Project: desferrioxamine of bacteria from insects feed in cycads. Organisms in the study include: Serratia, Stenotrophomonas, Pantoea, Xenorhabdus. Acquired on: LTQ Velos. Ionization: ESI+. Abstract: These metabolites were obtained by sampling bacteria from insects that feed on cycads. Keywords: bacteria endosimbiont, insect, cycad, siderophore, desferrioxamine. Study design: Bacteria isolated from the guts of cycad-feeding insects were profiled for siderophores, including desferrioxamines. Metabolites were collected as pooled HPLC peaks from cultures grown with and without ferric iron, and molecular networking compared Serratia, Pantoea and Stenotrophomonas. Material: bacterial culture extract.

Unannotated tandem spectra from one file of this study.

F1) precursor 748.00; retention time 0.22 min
244.068(6)
488.127(25)
619.144(17)
730.189(100)
731.086(4)

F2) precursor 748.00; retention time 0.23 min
244.067(6)
488.125(25)
619.143(17)
730.191(100)
731.085(4)

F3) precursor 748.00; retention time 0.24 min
244.067(6)
488.125(24)
619.141(17)
730.196(100)

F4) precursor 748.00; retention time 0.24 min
244.065(6)
488.122(24)
619.139(17)
730.191(100)

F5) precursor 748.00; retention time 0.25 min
244.067(6)
488.124(24)
619.141(17)
730.194(100)

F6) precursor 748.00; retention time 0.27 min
244.068(6)
488.124(24)
619.098(15)
730.194(100)

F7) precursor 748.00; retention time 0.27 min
244.065(6)
488.121(24)
619.095(16)
730.190(100)

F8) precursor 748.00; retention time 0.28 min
244.063(6)
488.120(24)
619.093(16)
730.187(100)

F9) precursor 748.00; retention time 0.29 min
244.061(6)
488.115(25)
619.090(16)
730.179(100)

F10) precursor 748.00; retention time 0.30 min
244.062(6)
488.116(25)
619.091(16)
730.182(100)

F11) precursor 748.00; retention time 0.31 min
244.062(6)
488.115(25)
619.089(16)
730.178(100)

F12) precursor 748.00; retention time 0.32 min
244.061(6)
488.115(25)
619.128(17)
730.175(100)
731.037(4)

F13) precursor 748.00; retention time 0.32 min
244.060(6)
488.114(25)
619.125(17)
730.172(100)
731.036(4)

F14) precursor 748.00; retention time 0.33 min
244.063(6)
488.117(25)
619.128(17)
730.176(100)
731.066(4)

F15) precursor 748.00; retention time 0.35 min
244.064(6)
488.121(25)
619.132(17)
730.183(100)

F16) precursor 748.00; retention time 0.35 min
244.064(6)
488.121(25)
619.092(16)
730.182(100)

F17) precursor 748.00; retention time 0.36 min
244.064(6)
488.120(26)
619.093(16)
730.176(100)

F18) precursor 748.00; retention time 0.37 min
244.062(6)
488.119(25)
619.093(16)
730.180(100)

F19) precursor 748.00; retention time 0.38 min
244.063(6)
488.120(24)
619.095(16)
730.189(100)

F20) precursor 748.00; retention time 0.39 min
244.064(6)
488.120(24)
619.095(16)
730.193(100)

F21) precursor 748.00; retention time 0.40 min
244.069(6)
488.100(24)
619.098(16)
730.196(100)
731.065(4)

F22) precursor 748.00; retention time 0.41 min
244.069(6)
488.102(24)
619.100(16)
730.202(100)
731.069(4)

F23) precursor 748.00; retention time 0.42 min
244.068(6)
488.102(24)
619.100(15)
730.201(100)
731.069(4)

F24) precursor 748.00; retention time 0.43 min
244.069(6)
488.102(24)
619.102(16)
730.202(100)
731.071(4)

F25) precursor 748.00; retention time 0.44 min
244.068(6)
488.125(25)
619.140(17)
730.195(100)
731.071(4)

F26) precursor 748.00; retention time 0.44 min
244.068(6)
488.125(25)
619.141(17)
730.191(100)
731.073(4)

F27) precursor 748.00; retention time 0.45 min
244.067(6)
488.123(25)
619.138(17)
730.191(100)

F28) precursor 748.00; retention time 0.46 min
244.066(6)
488.123(25)
619.136(17)
730.188(100)
731.072(4)

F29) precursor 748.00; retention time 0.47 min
244.065(6)
488.120(25)
619.135(17)
730.183(100)

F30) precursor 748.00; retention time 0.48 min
244.065(6)
488.120(25)
619.135(17)
730.185(100)

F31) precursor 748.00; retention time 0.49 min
244.064(6)
488.118(25)
619.132(17)
730.182(100)

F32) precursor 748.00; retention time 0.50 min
244.065(6)
488.121(25)
619.134(17)
730.189(100)

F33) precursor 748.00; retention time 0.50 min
244.066(6)
488.124(25)
619.137(17)
730.192(100)

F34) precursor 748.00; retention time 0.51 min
244.067(6)
488.125(25)
619.139(17)
730.192(100)

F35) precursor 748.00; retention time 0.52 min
244.067(6)
488.125(25)
619.138(17)
730.189(100)

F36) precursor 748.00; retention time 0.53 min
244.067(6)
488.125(25)
619.139(17)
730.190(100)

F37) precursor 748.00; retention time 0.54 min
244.067(6)
488.123(25)
619.138(17)
730.190(100)

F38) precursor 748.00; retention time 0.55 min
244.067(6)
488.123(25)
619.097(16)
730.187(100)

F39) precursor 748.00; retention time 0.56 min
244.067(6)
488.122(25)
619.135(17)
730.182(100)
